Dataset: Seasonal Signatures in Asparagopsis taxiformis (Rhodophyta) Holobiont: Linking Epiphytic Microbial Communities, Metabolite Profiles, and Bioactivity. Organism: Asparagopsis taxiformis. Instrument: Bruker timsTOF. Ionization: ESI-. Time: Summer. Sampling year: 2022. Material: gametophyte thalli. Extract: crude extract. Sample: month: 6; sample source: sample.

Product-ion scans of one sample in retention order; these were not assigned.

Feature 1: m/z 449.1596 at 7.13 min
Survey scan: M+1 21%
ions = {325.1847: 999, 327.1793: 307}

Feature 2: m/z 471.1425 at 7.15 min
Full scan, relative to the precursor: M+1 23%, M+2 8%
ions = {325.1842: 999, 326.1924: 228}

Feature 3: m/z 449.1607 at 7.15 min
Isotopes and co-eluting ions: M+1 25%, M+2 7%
ions = {325.1840: 999, 326.1860: 439}

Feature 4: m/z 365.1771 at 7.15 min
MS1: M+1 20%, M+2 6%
ions = {325.1869: 999, 326.1875: 396}

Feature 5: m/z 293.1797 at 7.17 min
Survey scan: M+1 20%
ions = {293.1781: 999}

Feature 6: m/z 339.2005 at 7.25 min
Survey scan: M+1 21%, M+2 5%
ions = {339.2005: 999}

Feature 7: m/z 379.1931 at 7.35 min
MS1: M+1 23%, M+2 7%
ions = {339.1897: 529, 339.2018: 999}

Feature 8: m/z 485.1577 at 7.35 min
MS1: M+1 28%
ions = {339.1990: 999, 340.2029: 377}

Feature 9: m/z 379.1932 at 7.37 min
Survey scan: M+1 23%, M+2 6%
ions = {339.1990: 999}

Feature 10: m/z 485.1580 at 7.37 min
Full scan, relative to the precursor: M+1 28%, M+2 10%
ions = {339.2003: 999, 340.2023: 439, 400.8649: 231}

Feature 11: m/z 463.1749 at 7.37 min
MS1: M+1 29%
ions = {339.2015: 999, 340.2044: 560}

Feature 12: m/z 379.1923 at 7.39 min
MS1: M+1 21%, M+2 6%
ions = {339.2006: 999}

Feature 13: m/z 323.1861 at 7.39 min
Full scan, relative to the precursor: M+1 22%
ions = {190.0997: 350, 247.1687: 999, 266.1169: 380, 291.1628: 462}

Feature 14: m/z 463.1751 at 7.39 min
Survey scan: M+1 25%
ions = {227.2008: 353, 339.1966: 999, 340.2059: 646}

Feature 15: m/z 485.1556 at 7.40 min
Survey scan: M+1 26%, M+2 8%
ions = {339.2012: 999, 340.2013: 400, 400.8705: 137}

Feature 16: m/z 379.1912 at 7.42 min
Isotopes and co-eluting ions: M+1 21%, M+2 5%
ions = {339.2018: 999}

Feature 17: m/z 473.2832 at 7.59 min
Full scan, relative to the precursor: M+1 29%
ions = {473.2824: 999}

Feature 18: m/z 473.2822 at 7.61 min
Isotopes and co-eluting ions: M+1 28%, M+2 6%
ions = {473.2814: 999}

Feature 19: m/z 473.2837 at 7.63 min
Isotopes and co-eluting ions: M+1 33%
ions = {473.2843: 999, 473.3860: 212}

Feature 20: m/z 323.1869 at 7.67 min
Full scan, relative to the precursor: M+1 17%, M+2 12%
ions = {152.0829: 669, 182.1201: 401, 190.0997: 574, 247.1723: 370, 266.1157: 999, 291.1581: 393, 292.1637: 322, 323.1886: 645}

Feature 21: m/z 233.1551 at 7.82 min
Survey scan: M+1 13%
ions = {233.1546: 999}

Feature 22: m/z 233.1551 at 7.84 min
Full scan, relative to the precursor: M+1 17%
ions = {233.1206: 10, 233.1548: 999}

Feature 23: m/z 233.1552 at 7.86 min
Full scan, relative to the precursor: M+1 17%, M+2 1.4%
ions = {154.9469: 6, 233.1552: 999}

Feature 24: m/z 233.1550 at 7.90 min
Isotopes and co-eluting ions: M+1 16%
ions = {233.1548: 999}

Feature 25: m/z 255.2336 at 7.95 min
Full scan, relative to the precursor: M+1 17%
ions = {255.2336: 999}

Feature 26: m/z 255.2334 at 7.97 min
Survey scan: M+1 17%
ions = {255.2332: 999}

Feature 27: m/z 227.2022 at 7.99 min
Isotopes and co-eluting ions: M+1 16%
ions = {227.2026: 999}

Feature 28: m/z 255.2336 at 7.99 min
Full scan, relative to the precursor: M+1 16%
ions = {255.2331: 999}

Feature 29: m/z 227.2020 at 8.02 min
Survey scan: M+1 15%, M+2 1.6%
ions = {206.9496: 185, 227.2021: 999}

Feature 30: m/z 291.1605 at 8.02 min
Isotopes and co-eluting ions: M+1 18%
ions = {204.1514: 134, 220.1439: 148, 291.1600: 999}

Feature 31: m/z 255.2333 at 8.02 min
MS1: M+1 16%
ions = {255.2331: 999}

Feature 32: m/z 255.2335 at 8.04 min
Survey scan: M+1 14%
ions = {255.2330: 999}

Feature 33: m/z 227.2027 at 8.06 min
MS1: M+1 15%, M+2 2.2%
ions = {122.9679: 160, 227.2016: 999}

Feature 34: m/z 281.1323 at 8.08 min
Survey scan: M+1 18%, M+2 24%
ions = {217.1587: 491, 235.1693: 606, 245.1566: 999, 281.1325: 672}

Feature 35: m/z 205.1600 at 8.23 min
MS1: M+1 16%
ions = {205.1599: 999}

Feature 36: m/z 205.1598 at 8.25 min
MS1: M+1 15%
ions = {146.9265: 15, 205.1601: 999}

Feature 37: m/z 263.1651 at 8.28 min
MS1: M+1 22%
ions = {156.9138: 155, 204.1537: 432, 205.1601: 445, 263.1662: 999}

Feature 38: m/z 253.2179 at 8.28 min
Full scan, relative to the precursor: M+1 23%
ions = {206.1658: 274, 253.2168: 999}

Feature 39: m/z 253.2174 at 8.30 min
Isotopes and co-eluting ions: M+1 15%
ions = {253.2175: 999}

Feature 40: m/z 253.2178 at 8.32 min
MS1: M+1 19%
ions = {253.2176: 999}

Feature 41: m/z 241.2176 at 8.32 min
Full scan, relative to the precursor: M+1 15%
ions = {241.2155: 999}

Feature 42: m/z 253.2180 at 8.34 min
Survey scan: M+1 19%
ions = {231.7237: 38, 253.2183: 999}

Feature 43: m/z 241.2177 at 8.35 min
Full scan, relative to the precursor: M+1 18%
ions = {241.2165: 999}

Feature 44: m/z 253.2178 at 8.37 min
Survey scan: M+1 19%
ions = {217.1951: 52, 253.2177: 999}

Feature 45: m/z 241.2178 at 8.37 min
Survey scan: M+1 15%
ions = {241.2177: 999}

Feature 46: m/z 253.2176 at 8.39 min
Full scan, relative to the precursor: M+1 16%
ions = {253.2177: 999}

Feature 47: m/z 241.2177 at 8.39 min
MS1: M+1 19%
ions = {241.2184: 999}

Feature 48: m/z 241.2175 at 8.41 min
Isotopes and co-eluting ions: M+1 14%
ions = {241.2191: 999}

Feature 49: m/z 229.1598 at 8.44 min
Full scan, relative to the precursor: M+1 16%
ions = {122.9679: 374, 229.1595: 999}

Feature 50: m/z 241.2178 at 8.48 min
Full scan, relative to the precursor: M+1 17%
ions = {112.9847: 65, 241.2171: 999}

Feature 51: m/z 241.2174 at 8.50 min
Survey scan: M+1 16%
ions = {139.0680: 58, 241.2182: 999}

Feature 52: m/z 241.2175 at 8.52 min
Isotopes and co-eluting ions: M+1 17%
ions = {230.3688: 82, 241.2175: 999}

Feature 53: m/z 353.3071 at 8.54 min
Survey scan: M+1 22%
ions = {335.2922: 126, 353.3054: 999}

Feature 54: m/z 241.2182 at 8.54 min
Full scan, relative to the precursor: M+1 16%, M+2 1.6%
ions = {241.2191: 999}

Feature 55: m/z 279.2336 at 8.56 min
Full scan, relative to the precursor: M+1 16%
ions = {279.2311: 999}

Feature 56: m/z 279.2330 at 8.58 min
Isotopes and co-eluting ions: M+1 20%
ions = {279.2340: 999}

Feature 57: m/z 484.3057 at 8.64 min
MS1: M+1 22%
ions = {105.0160: 109, 145.0265: 122, 171.0099: 119, 312.2900: 999, 313.2976: 341}

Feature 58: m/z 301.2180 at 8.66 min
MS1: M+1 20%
ions = {301.2188: 999}

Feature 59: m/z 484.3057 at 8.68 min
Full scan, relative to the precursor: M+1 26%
ions = {115.0170: 75, 312.2921: 999, 313.2968: 201}

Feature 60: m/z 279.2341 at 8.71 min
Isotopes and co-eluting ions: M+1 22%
ions = {279.2313: 999}

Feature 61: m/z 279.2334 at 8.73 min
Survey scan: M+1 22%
ions = {261.2241: 465, 279.2321: 999}

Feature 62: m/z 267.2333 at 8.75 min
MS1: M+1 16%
ions = {267.2328: 999}

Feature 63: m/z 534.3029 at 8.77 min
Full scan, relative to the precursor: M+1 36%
ions = {125.0029: 67, 126.9045: 338, 135.0071: 79, 312.2912: 999, 313.2942: 315, 473.3820: 253, 474.3866: 254}
